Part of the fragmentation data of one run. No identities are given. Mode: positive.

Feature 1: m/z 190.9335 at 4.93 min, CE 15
161.0949, int 100; 107.0860, int 95; 116.9338, int 78; 123.0809, int 71; 121.0291, int 66
107.0465, int 60; 166.0181, int 58; 105.9637, int 46; 161.0333, int 44; 175.0421, int 44

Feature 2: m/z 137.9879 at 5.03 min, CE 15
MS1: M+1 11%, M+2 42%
126.3682, int 100

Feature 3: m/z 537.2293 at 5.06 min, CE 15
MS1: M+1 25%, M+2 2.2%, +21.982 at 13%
361.2037, int 100; 173.0799, int 73; 179.1045, int 68; 343.1941, int 67; 400.7335, int 65
190.0973, int 60; 361.1948, int 60; 244.0399, int 55; 374.1517, int 53; 394.9619, int 53

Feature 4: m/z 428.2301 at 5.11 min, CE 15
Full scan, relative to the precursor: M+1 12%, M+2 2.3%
428.2279, int 100; 251.1266, int 12; 265.0517, int 12; 133.9791, int 10; 259.1323, int 10
136.1124, int 10; 151.0760, int 10; 266.1138, int 10; 166.0865, int 9; 297.1177, int 9

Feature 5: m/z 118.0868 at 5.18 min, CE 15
118.0855, int 100; 106.3432, int 74

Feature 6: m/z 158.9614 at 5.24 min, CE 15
132.0558, int 100; 112.9916, int 84; 128.0628, int 84; 130.0629, int 64

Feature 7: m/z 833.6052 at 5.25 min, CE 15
527.7617, int 100; 429.0059, int 84; 464.5227, int 80; 643.1353, int 73; 471.1316, int 68
707.2621, int 68; 665.8124, int 64; 612.3300, int 61; 449.1085, int 59; 695.6561, int 59

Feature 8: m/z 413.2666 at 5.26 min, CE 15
266.8458, int 100; 171.0106, int 90; 249.8335, int 88; 206.8233, int 84; 241.1204, int 82
251.0621, int 82; 396.2045, int 78; 132.9942, int 58; 256.9864, int 54; 178.8702, int 52

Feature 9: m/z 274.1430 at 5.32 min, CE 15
132.9050, int 100; 195.9106, int 95; 211.0747, int 73; 149.9096, int 62; 169.0324, int 57
189.0921, int 52; 218.1071, int 47; 165.0687, int 42; 123.0429, int 35; 218.0395, int 34

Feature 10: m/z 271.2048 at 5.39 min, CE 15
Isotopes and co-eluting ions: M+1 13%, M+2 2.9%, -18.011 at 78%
212.8697, int 100; 173.0603, int 86; 119.0491, int 80; 155.0846, int 67; 183.9055, int 67
191.0568, int 63; 192.9127, int 63; 132.9067, int 61; 173.9616, int 59; 189.0213, int 59

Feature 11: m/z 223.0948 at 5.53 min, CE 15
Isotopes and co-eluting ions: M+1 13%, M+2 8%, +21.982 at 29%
149.9073, int 100; 128.0632, int 55; 183.9317, int 52; 193.0983, int 52; 129.0718, int 45
164.1516, int 32; 133.9107, int 30; 138.9626, int 30; 163.0725, int 28; 134.1801, int 26

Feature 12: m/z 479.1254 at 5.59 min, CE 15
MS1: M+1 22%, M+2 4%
303.0881, int 100; 479.1201, int 52; 153.0210, int 36; 381.1039, int 31; 257.0989, int 28
229.0771, int 23; 165.0208, int 22; 189.0563, int 22; 304.1516, int 22; 243.0652, int 17

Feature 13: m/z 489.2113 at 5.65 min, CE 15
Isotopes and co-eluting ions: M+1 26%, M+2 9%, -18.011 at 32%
193.0495, int 100; 295.1265, int 92; 161.9756, int 90; 429.0883, int 90; 315.1189, int 87
378.1162, int 87; 200.0277, int 83; 159.1198, int 75; 226.9802, int 69; 448.7147, int 69

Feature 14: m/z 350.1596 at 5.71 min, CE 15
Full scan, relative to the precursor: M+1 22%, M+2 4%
125.0237, int 100; 254.8056, int 24; 189.0540, int 17; 103.0536, int 15; 126.0276, int 15
171.0094, int 13; 191.0810, int 11; 210.1600, int 10; 120.9741, int 9; 189.0584, int 9

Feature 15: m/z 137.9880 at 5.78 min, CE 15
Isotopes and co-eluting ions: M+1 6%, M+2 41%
117.1557, int 100

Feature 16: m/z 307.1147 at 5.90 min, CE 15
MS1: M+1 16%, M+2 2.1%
233.0978, int 100; 209.8717, int 98; 143.0840, int 84; 166.0782, int 79; 213.0919, int 75
153.0715, int 72; 191.0822, int 71; 227.8833, int 66; 235.1126, int 64; 119.0853, int 57

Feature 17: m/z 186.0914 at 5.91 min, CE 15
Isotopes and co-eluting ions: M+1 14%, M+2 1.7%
156.0773, int 100; 154.0780, int 81; 117.0664, int 64; 132.0909, int 64; 138.9783, int 57
172.1286, int 52; 147.0760, int 48; 128.0600, int 45; 155.0847, int 43; 131.0841, int 40

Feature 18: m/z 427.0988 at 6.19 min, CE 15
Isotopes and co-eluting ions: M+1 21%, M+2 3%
255.1580, int 100; 255.1515, int 51; 253.1730, int 36; 253.1396, int 33; 225.1640, int 31
171.2084, int 24; 235.1067, int 23; 253.0578, int 23; 212.0955, int 22; 237.1879, int 21

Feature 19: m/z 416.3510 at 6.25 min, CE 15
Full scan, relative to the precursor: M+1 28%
416.3517, int 100; 105.0680, int 12; 125.0604, int 11; 131.0819, int 11; 243.0963, int 11
121.1025, int 10; 215.1429, int 10; 189.0936, int 9; 269.0239, int 9; 124.0883, int 9

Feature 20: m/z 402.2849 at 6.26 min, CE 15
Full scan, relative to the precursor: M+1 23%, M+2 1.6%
179.0879, int 100; 191.0397, int 89; 263.9906, int 89; 157.0986, int 87; 189.1246, int 85
386.1207, int 81; 105.0714, int 72; 182.1175, int 72; 390.1489, int 72; 206.1286, int 68

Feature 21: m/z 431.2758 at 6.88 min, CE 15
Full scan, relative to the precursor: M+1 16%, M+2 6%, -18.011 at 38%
173.1298, int 100; 255.2102, int 75; 202.1647, int 70; 187.1510, int 68; 190.9996, int 57
378.1448, int 56; 199.1480, int 53; 356.2669, int 52; 229.9382, int 43; 319.2394, int 43

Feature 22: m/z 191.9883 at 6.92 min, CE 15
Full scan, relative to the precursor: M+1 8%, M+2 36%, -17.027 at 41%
111.0005, int 100; 112.9965, int 46; 179.0851, int 43; 151.0564, int 40; 121.0996, int 28
125.0829, int 28; 118.0735, int 25; 133.1021, int 24; 161.0555, int 23; 122.1041, int 23

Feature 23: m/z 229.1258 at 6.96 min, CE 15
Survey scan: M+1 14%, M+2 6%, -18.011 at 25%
105.0691, int 100; 175.1105, int 77; 170.0733, int 58; 127.0807, int 56; 188.1971, int 56
215.0782, int 52; 182.1103, int 51; 198.0035, int 49; 145.1015, int 42; 188.1437, int 42

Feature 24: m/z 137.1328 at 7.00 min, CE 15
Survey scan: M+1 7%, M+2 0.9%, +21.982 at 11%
137.0704, int 100

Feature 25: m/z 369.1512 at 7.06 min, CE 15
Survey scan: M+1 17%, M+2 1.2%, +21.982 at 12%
253.1165, int 100; 273.0818, int 79; 295.1540, int 78; 196.0707, int 76; 313.2020, int 76
209.1346, int 74; 131.0858, int 69; 150.9522, int 66; 327.1493, int 66; 283.1311, int 64

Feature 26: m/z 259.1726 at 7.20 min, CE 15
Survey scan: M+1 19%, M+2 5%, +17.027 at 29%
214.1419, int 100; 115.0531, int 88; 177.2112, int 82; 132.9052, int 66; 156.9821, int 64
127.0554, int 55; 173.1080, int 48; 121.1017, int 43; 107.0510, int 41; 178.0980, int 39

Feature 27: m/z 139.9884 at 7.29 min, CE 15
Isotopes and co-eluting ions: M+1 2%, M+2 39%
115.0558, int 100; 100.9564, int 98; 102.0328, int 41; 115.0510, int 24

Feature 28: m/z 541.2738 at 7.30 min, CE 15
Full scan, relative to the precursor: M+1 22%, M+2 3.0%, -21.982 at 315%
165.0933, int 100; 251.1280, int 71; 175.1476, int 70; 229.1138, int 61; 299.1314, int 57
141.0194, int 52; 205.1588, int 50; 281.1353, int 48; 244.8880, int 46; 317.0903, int 45

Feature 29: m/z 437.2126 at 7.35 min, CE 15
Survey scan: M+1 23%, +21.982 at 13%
263.2001, int 100; 292.2371, int 93; 260.7203, int 49; 396.0313, int 47; 263.1953, int 46
209.0368, int 46; 289.7876, int 41; 394.1985, int 41; 209.1189, int 37; 122.9766, int 35

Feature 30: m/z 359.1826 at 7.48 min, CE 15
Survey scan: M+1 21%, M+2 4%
128.0630, int 100; 210.0513, int 80; 105.0711, int 68; 119.0848, int 68; 184.0957, int 66
107.8491, int 64; 239.0101, int 61; 115.0531, int 59; 144.0792, int 59; 229.1587, int 57

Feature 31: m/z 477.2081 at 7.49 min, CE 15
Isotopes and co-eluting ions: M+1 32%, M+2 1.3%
123.0560, int 100; 351.1389, int 55; 439.2935, int 43; 431.4653, int 43; 197.0547, int 40
438.2947, int 37; 109.0661, int 35; 304.2287, int 35; 439.3016, int 33; 218.0898, int 31

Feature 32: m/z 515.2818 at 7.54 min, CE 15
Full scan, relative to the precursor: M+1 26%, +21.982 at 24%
343.2242, int 100; 440.0529, int 64; 515.2767, int 62; 155.0956, int 60; 341.2021, int 58
339.1850, int 52; 476.9321, int 51; 339.2942, int 49; 316.9431, int 44; 340.2492, int 36

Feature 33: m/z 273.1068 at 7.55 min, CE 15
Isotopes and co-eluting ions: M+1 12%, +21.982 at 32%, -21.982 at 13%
160.9800, int 100; 119.0872, int 92; 162.1083, int 85; 132.9058, int 65; 105.0685, int 62
211.1128, int 58; 233.1737, int 50; 181.0906, int 42; 120.0914, int 40; 145.1019, int 40

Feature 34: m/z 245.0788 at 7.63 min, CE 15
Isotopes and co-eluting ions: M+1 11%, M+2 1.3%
205.1189, int 100; 149.0961, int 87; 121.1031, int 78; 156.8892, int 74; 107.0871, int 66
105.0695, int 47; 239.0854, int 47

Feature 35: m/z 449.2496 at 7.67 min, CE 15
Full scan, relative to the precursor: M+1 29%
449.2501, int 100; 115.0069, int 57; 181.0548, int 41; 442.0066, int 34; 244.0575, int 33
415.8674, int 32; 117.0687, int 32; 131.0834, int 31; 276.1306, int 31; 359.2565, int 28

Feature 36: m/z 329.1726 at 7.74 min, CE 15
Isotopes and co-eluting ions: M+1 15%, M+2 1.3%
117.0698, int 100; 187.1080, int 67; 245.8995, int 61; 232.8315, int 59; 158.9598, int 57
202.9315, int 56; 131.9312, int 50; 208.8915, int 48; 216.8438, int 44; 128.0632, int 43

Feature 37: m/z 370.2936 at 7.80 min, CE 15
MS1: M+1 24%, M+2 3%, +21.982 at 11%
148.0518, int 100; 370.2983, int 93; 105.9332, int 75; 149.1308, int 49; 235.1449, int 46
172.9915, int 42; 332.6963, int 42; 198.9934, int 40; 127.8767, int 37; 288.2932, int 37

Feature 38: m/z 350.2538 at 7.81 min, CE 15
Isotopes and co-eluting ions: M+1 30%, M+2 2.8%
133.0971, int 100; 302.0590, int 88; 119.0682, int 65; 178.0659, int 60; 255.1511, int 58
333.9452, int 50; 228.9118, int 48; 233.8253, int 46; 115.0958, int 44; 188.1221, int 44

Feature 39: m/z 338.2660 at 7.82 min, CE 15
240.0527, int 100; 107.0871, int 43; 323.0084, int 41; 128.9997, int 36; 279.8701, int 34
154.1207, int 33; 115.0700, int 31; 167.0850, int 31; 186.1110, int 31; 265.8409, int 28

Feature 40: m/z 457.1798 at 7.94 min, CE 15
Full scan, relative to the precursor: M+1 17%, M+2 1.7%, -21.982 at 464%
262.8602, int 100; 419.1003, int 95; 366.4104, int 78; 206.9906, int 73; 218.0279, int 70
449.4421, int 70; 274.8435, int 62; 343.2304, int 62; 168.1810, int 59; 238.1527, int 59

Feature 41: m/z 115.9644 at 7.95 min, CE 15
105.0901, int 100

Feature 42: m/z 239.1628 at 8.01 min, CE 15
152.0651, int 100; 165.0732, int 100; 162.0620, int 45; 143.0736, int 43; 130.0648, int 41
184.1139, int 40; 112.9777, int 36; 142.9770, int 34; 127.0028, int 31; 109.1038, int 28

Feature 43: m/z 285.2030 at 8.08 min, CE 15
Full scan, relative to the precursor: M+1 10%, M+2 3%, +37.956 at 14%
227.1962, int 100; 270.2461, int 92; 172.2083, int 90; 174.8619, int 85; 182.0130, int 85
243.1403, int 77; 230.9602, int 75; 176.8578, int 56; 176.8637, int 50; 118.0400, int 48

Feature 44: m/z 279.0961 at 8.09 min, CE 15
201.0468, int 100; 171.0363, int 26; 129.0678, int 20; 134.0965, int 20; 111.0146, int 14
156.8904, int 14; 203.0540, int 12; 199.8563, int 9; 119.0731, int 8; 200.8607, int 7

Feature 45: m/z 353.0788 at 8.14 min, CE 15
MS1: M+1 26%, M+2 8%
157.0983, int 100; 164.8738, int 86; 117.0688, int 82; 121.0272, int 66; 213.1670, int 66
320.2463, int 66; 165.8721, int 60; 247.1680, int 56; 119.0485, int 48; 121.1004, int 46

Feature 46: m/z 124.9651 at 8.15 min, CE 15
125.0839, int 100

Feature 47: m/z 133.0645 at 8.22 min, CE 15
117.0594, int 100

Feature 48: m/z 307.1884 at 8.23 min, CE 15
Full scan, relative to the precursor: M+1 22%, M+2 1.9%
217.1252, int 100; 240.1234, int 85; 157.0627, int 81; 150.1120, int 66; 164.8779, int 55
135.9646, int 47; 250.8976, int 47; 209.8741, int 45; 265.1516, int 43; 229.0343, int 40

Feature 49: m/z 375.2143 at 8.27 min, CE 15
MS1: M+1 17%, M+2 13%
375.2147, int 100; 256.2370, int 64; 110.0981, int 47; 337.6928, int 38; 254.8372, int 35
361.3206, int 28; 214.0404, int 27; 264.8634, int 24; 338.0894, int 24; 216.8427, int 22

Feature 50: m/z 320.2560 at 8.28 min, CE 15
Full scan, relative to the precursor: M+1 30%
277.1858, int 100; 174.0177, int 86; 116.9943, int 81; 302.7928, int 67; 160.8700, int 57
279.8018, int 45; 139.8809, int 40; 284.9166, int 40; 164.8724, int 40; 274.0852, int 33

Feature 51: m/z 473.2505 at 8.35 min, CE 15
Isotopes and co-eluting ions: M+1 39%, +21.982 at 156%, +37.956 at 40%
459.3799, int 100; 186.9156, int 74; 187.9670, int 71; 157.0317, int 62; 254.8572, int 62
400.7561, int 57; 201.1994, int 50; 283.2618, int 50; 253.1383, int 48; 436.2435, int 45

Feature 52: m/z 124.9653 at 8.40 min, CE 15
102.0479, int 100

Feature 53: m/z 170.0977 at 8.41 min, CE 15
158.0702, int 100; 151.0545, int 90; 144.0806, int 62; 153.0747, int 62; 170.1008, int 52

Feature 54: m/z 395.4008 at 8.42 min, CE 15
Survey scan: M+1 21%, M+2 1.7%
106.9525, int 100; 254.8529, int 92; 257.1769, int 88; 322.2570, int 88; 255.8362, int 81
168.1149, int 73; 218.0733, int 69; 219.0508, int 69; 275.2751, int 69; 223.1192, int 62

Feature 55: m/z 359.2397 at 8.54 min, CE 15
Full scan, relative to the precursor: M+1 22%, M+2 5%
359.2398, int 100; 240.2653, int 9; 119.0846, int 9; 126.0658, int 9; 236.1048, int 9
117.0695, int 7; 325.0860, int 6; 245.1317, int 5; 303.1801, int 5; 249.8885, int 5

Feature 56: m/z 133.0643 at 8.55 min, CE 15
116.0710, int 100; 104.9532, int 47; 115.9630, int 47

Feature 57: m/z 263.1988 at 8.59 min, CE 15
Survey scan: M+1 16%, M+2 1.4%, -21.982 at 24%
219.0795, int 100; 127.0336, int 65; 219.1920, int 50; 126.0943, int 38; 263.1974, int 37
110.0829, int 35; 162.0636, int 35; 210.1344, int 35; 225.0001, int 33

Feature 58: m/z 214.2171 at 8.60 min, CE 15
137.1652, int 100; 130.0678, int 81; 157.1022, int 49; 190.0975, int 49; 200.1059, int 49
158.0687, int 40; 185.1993, int 34; 105.0683, int 32

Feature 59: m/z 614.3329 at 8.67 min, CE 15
614.3302, int 100; 354.8344, int 26; 379.2068, int 23; 437.3189, int 23; 230.9498, int 22
283.2593, int 19; 169.0515, int 18; 529.4297, int 16; 429.9585, int 15; 255.0610, int 14

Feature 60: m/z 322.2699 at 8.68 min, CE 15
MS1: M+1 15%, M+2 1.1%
105.0322, int 100; 210.1258, int 100; 174.8589, int 97; 242.8333, int 84; 235.0815, int 81
245.1035, int 69; 220.1222, int 59; 153.1190, int 56; 202.0931, int 53; 115.9692, int 53

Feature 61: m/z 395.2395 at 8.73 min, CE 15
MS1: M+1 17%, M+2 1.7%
395.2401, int 100; 349.2293, int 98; 303.2257, int 91; 328.9160, int 69; 349.2366, int 66
196.0648, int 66; 392.8156, int 61; 319.3654, int 43; 381.2958, int 43; 365.3150, int 30

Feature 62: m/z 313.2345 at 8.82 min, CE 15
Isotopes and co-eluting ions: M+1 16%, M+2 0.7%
148.1129, int 100; 200.0961, int 100; 184.0947, int 94; 158.9736, int 91; 171.8765, int 85
230.1190, int 85; 149.0216, int 68; 271.1135, int 68; 161.0284, int 65; 171.0897, int 47

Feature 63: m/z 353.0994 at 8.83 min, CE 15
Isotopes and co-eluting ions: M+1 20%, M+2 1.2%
165.8750, int 100; 257.8507, int 97; 105.0704, int 94; 254.8719, int 88; 260.2354, int 78
226.0474, int 69; 222.9059, int 66; 149.0966, int 62; 210.9332, int 47

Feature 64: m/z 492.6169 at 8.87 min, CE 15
467.7686, int 100; 410.2804, int 79; 369.8185, int 63; 123.9221, int 60; 149.9620, int 48
452.3566, int 48; 287.1452, int 43; 386.8401, int 42; 478.8557, int 42; 267.0473, int 37

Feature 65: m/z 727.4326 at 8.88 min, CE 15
727.4344, int 100; 662.3948, int 7; 480.2452, int 6; 418.7031, int 4; 184.8902, int 4
202.7642, int 3; 481.0371, int 3; 639.3942, int 3; 309.9584, int 3; 546.9137, int 3

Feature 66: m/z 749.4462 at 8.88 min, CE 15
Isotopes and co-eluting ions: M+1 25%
749.4504, int 100; 749.4365, int 63; 432.8096, int 39; 640.3583, int 36; 487.7170, int 35
494.8070, int 34; 581.8112, int 33; 706.3984, int 30; 402.7358, int 29; 348.8348, int 28

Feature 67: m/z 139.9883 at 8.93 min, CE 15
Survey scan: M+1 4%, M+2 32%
101.9685, int 100; 116.0728, int 58

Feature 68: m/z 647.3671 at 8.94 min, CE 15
619.0024, int 100; 601.2247, int 96; 595.7344, int 89; 647.3602, int 89; 333.1582, int 74
184.8903, int 68; 507.7245, int 66; 440.9069, int 60; 240.8505, int 59; 386.7241, int 57

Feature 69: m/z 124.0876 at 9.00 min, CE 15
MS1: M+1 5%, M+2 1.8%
124.0866, int 100

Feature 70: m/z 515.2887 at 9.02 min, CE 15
260.0901, int 100; 184.8877, int 78; 475.3445, int 76; 304.8412, int 68; 246.8791, int 66
106.9514, int 63; 510.3055, int 63; 272.2407, int 56; 312.0104, int 56; 478.3837, int 46

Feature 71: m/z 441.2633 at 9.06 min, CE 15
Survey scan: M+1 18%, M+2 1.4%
187.0570, int 100; 175.2113, int 88; 345.1815, int 84; 257.9410, int 77; 311.2975, int 64
266.7637, int 62; 307.2002, int 62; 354.8270, int 62; 362.2559, int 62; 348.1750, int 57

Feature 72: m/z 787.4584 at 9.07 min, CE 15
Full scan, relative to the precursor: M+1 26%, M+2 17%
787.4578, int 100; 575.2809, int 12; 569.1016, int 11; 602.4291, int 10; 705.7374, int 8
438.7343, int 7; 174.1281, int 7; 344.8050, int 7; 381.3036, int 7; 512.7621, int 6

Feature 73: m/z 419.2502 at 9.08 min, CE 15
283.0703, int 100; 333.1705, int 93; 173.1352, int 83; 181.1010, int 67; 133.0975, int 64
326.8989, int 62; 419.2484, int 55; 312.9459, int 48; 310.0245, int 45; 365.1047, int 45

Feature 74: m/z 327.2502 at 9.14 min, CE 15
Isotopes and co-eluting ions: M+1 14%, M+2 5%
156.0831, int 100; 299.1885, int 90; 217.8877, int 87; 204.8540, int 73; 148.0893, int 60
152.0580, int 60; 186.2271, int 56; 139.0531, int 44; 185.8894, int 37; 281.0779, int 35

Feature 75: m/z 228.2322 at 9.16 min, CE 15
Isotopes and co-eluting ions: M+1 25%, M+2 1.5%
148.0891, int 100; 172.0925, int 62; 188.1287, int 52; 147.0917, int 43; 215.8242, int 38
159.1046, int 35

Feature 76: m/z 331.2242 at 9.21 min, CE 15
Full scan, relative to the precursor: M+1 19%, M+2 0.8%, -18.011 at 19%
331.2249, int 100; 280.7193, int 70; 193.1104, int 67; 157.9777, int 59; 197.0804, int 50
247.1539, int 43; 202.8861, int 39; 240.2739, int 39; 122.8515, int 39; 118.8741, int 37

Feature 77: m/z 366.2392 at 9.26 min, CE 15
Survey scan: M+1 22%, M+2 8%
225.0284, int 100; 318.8568, int 87; 184.8902, int 71; 166.0716, int 66; 307.1856, int 63
354.8591, int 63; 128.0630, int 58; 331.0750, int 55; 308.1969, int 53; 184.7922, int 50

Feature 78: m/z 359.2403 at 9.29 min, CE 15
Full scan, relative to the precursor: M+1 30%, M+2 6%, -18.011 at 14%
359.2407, int 100; 280.7813, int 9; 332.1505, int 7; 268.3067, int 7; 246.0920, int 7
247.0577, int 7; 277.1202, int 6; 313.2018, int 6; 218.1943, int 5; 188.9979, int 5

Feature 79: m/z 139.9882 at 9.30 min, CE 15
128.0606, int 100

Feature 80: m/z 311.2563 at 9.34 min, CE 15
311.2570, int 100; 254.1410, int 62; 208.1271, int 45; 236.0046, int 45; 105.0345, int 37
208.0861, int 34; 175.1492, int 30; 153.0719, int 30; 184.8636, int 29; 264.8106, int 29

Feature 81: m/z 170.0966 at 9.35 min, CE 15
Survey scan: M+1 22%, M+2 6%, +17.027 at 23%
170.0941, int 100; 126.0821, int 71; 119.0681, int 47; 141.0714, int 43; 158.1004, int 41
168.0806, int 41; 144.0802, int 33; 159.1033, int 33; 143.0618, int 27; 153.0651, int 27

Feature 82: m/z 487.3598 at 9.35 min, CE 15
487.3599, int 100; 404.2197, int 11; 200.8600, int 10; 297.7593, int 9; 216.8376, int 8
355.2104, int 8; 456.8756, int 7; 290.1343, int 7; 330.8824, int 7; 406.5012, int 7

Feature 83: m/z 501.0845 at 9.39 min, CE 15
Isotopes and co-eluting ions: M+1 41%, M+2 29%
202.8591, int 100; 246.1414, int 59; 215.9371, int 53; 443.1838, int 52; 436.3852, int 48
438.2171, int 41; 455.7819, int 41; 140.0650, int 38; 246.1175, int 38; 456.7602, int 38

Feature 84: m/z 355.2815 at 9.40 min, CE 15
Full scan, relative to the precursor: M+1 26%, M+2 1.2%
355.2789, int 100; 355.2857, int 35; 297.2920, int 22; 176.1532, int 22; 253.1355, int 13
188.0837, int 12; 295.1779, int 12; 339.2460, int 12; 247.1057, int 11; 257.1938, int 11

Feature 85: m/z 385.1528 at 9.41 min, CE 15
184.8914, int 100; 155.1406, int 47; 330.2446, int 46; 249.0444, int 34; 296.3363, int 29
109.0118, int 28; 133.1026, int 27; 200.8635, int 27; 187.0869, int 27; 248.1031, int 26

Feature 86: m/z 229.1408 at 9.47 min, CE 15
206.7555, int 100; 187.0577, int 76; 198.1051, int 75; 102.0820, int 66; 109.0776, int 58
168.0585, int 58; 214.0688, int 53; 173.1307, int 51; 196.0877, int 51; 212.2373, int 49

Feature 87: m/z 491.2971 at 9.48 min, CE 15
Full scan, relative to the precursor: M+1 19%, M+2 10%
491.2974, int 100; 243.0791, int 19; 380.8439, int 19; 377.2144, int 13; 443.6877, int 11
226.9518, int 11; 476.3966, int 11; 411.0502, int 9; 233.0439, int 9; 143.0892, int 9

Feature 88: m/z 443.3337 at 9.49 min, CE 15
443.3334, int 100; 242.9237, int 4; 223.1898, int 3; 441.0779, int 3; 379.0880, int 3
184.8924, int 2; 328.0162, int 2; 353.2224, int 2; 269.2466, int 2; 255.1369, int 2

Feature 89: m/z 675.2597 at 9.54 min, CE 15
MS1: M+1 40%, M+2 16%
675.2647, int 100; 113.9750, int 94; 276.7928, int 66; 378.3232, int 60; 286.9764, int 57
389.2022, int 55; 384.7682, int 51; 524.6138, int 49; 216.8335, int 45; 413.8218, int 45

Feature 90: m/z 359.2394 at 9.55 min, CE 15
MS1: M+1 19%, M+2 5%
359.2410, int 100; 329.1111, int 6; 315.1855, int 4; 327.9692, int 4; 210.9397, int 4
275.1553, int 4; 268.3067, int 4; 211.0846, int 3; 262.1802, int 3; 331.2032, int 3

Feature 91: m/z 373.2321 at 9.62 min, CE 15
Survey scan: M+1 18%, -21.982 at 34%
373.2359, int 100; 307.0980, int 89; 373.2270, int 59; 117.0710, int 55; 302.1350, int 55
366.8151, int 48; 283.1280, int 44; 292.2078, int 41; 358.2447, int 36; 129.1264, int 32

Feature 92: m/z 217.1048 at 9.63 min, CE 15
135.0564, int 100; 120.0816, int 45; 143.1448, int 40; 203.0637, int 31; 149.0719, int 30
187.0990, int 28; 134.0954, int 27; 165.1034, int 27; 200.1189, int 26; 137.0793, int 18

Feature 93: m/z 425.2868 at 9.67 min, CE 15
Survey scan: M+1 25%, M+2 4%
425.2865, int 100; 285.6917, int 12; 308.1824, int 9; 359.2383, int 8; 421.8170, int 8
299.0469, int 7; 316.1118, int 6; 251.1245, int 5; 366.2799, int 5; 232.0308, int 5

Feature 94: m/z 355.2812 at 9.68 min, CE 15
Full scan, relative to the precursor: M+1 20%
355.2819, int 100; 166.1290, int 5; 293.1088, int 4; 198.0805, int 4; 313.1633, int 4
313.2058, int 4; 317.2057, int 4; 305.0539, int 3; 173.0779, int 3; 222.8125, int 3

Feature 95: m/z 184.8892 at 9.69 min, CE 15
145.0752, int 100; 137.0176, int 57; 172.1085, int 57; 153.0746, int 43; 148.0752, int 40
149.0428, int 37; 115.0588, int 32; 118.0546, int 32; 128.0587, int 27

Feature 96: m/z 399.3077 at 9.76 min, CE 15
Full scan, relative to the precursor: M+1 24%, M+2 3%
283.2654, int 100; 399.3098, int 48; 158.0952, int 37; 359.2095, int 34; 283.2592, int 32
119.0068, int 30; 310.3116, int 27; 283.2511, int 26; 296.2918, int 17; 222.0296, int 16

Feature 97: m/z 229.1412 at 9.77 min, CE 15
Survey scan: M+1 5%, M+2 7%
171.0926, int 100; 148.0876, int 76; 118.0664, int 73; 146.0868, int 73; 191.1289, int 41
173.1080, int 38; 158.0840, int 36; 175.0949, int 35; 163.0704, int 32; 199.0927, int 32

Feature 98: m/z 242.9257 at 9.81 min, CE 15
172.1087, int 100; 119.0610, int 82; 161.1044, int 79; 122.0751, int 76; 135.0919, int 76
146.0858, int 71; 188.1067, int 71; 177.0786, int 68; 212.1480, int 68; 195.1057, int 63

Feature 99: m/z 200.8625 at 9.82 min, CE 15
121.0751, int 100; 185.0984, int 95; 144.0815, int 86; 161.0796, int 83; 134.1005, int 79
163.0867, int 74; 130.0642, int 67; 153.0593, int 67; 135.0614, int 64; 188.1031, int 62

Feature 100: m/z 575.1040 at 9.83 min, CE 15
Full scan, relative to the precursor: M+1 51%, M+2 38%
403.1855, int 100; 407.2164, int 95; 314.8828, int 73; 376.2841, int 73; 118.9705, int 70
132.0207, int 68; 415.7873, int 66; 274.8690, int 55; 185.8899, int 52; 221.0186, int 52

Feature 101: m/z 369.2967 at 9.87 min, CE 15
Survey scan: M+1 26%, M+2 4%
369.2988, int 100; 119.0878, int 12; 212.1105, int 12; 143.0422, int 12; 314.0691, int 12
315.3057, int 12; 322.3063, int 12; 330.9326, int 11; 202.9111, int 10; 286.1671, int 9

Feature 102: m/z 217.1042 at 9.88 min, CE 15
115.0543, int 100; 176.0872, int 47; 175.0984, int 47; 129.9122, int 45; 172.0858, int 45
128.0630, int 40; 123.0915, int 38; 136.0869, int 38; 186.0931, int 38; 105.0434, int 34

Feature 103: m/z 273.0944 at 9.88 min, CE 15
156.0719, int 100; 214.1624, int 93; 145.0383, int 70; 188.0887, int 63; 195.0982, int 58
143.0876, int 53; 201.1157, int 53; 173.1081, int 49; 191.0811, int 49; 159.0901, int 47

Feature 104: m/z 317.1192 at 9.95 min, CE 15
317.1213, int 100; 269.7917, int 34; 311.1196, int 23; 291.1553, int 22; 169.0768, int 21
148.8934, int 21; 218.0976, int 18; 193.0908, int 17; 199.1339, int 17; 159.0895, int 14

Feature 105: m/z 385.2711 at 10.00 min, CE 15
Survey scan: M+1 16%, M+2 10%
348.2048, int 100; 385.2734, int 95; 184.8869, int 89; 248.2463, int 82; 277.8698, int 82
247.8247, int 59; 259.1395, int 59; 374.0658, int 59; 134.0626, int 57; 338.9510, int 55

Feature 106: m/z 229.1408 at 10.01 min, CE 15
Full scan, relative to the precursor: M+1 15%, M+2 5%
117.0559, int 100; 171.0918, int 89; 186.1051, int 73; 186.0914, int 62; 149.1095, int 62
190.1309, int 60; 158.0987, int 47; 148.0864, int 46; 155.0746, int 46; 116.0490, int 43

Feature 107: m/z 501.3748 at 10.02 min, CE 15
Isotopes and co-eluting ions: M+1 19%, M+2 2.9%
284.8243, int 100; 230.0421, int 95; 309.2801, int 80; 174.9381, int 73; 277.0439, int 73
168.9869, int 62; 240.0279, int 62; 317.7117, int 62; 240.9981, int 55; 303.1675, int 55

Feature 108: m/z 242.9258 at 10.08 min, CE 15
124.0860, int 100; 173.1063, int 54; 175.1077, int 49; 202.0965, int 39; 106.0627, int 37
146.0703, int 37; 116.0489, int 36; 200.0912, int 34; 185.1105, int 33; 213.1096, int 28

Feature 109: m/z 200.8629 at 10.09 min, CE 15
130.0539, int 100; 175.1181, int 94; 185.1227, int 87; 188.1141, int 68; 162.1002, int 66
162.0935, int 65; 145.0779, int 58; 129.0732, int 48; 184.1115, int 48; 106.0640, int 45

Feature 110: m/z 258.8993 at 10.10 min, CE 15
175.1212, int 100; 200.1250, int 67; 155.0455, int 62; 198.0991, int 46; 123.0564, int 39
148.0369, int 31; 203.1004, int 31; 146.0783, int 28; 160.0856, int 26; 132.0794, int 25

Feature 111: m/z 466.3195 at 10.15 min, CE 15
192.0371, int 100; 385.2891, int 95; 352.2128, int 88; 413.3044, int 84; 466.3188, int 79
385.1734, int 60; 462.6741, int 53; 264.8490, int 47; 227.9640, int 41; 351.2207, int 40

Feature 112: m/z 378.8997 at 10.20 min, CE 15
341.3669, int 100; 245.1275, int 64; 295.1886, int 44; 338.2511, int 42; 233.1123, int 31
337.2104, int 31

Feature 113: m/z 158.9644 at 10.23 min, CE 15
116.0502, int 100; 116.0588, int 94; 127.0519, int 88; 135.0653, int 82

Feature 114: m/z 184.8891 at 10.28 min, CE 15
159.0894, int 100; 147.0722, int 87; 168.0777, int 69; 148.1113, int 67; 133.0669, int 64
142.0689, int 61; 154.9998, int 49; 170.0994, int 49; 146.9772, int 38

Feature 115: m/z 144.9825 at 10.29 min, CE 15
121.0775, int 100; 103.9541, int 93; 105.9548, int 75; 115.0528, int 54; 133.0910, int 54

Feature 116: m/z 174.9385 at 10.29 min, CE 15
144.0769, int 100; 130.0666, int 70; 120.0663, int 68; 135.0148, int 59; 161.0859, int 59
136.0208, int 51; 148.0868, int 51; 164.0374, int 51; 132.0785, int 43; 136.0897, int 41

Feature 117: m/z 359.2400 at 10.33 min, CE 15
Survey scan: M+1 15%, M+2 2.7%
359.2417, int 100; 316.2067, int 8; 245.1276, int 5; 302.1844, int 5; 198.2535, int 4
313.1973, int 4; 177.1108, int 4; 316.9535, int 4; 300.3567, int 4; 241.8298, int 3

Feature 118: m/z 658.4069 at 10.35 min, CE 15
354.8655, int 100; 148.9385, int 89; 160.9008, int 78; 287.1267, int 73; 487.9430, int 69
537.7645, int 69; 174.9417, int 64; 415.5016, int 51; 234.8028, int 49; 417.7192, int 49

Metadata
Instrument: Waters SYNAPT G2-S
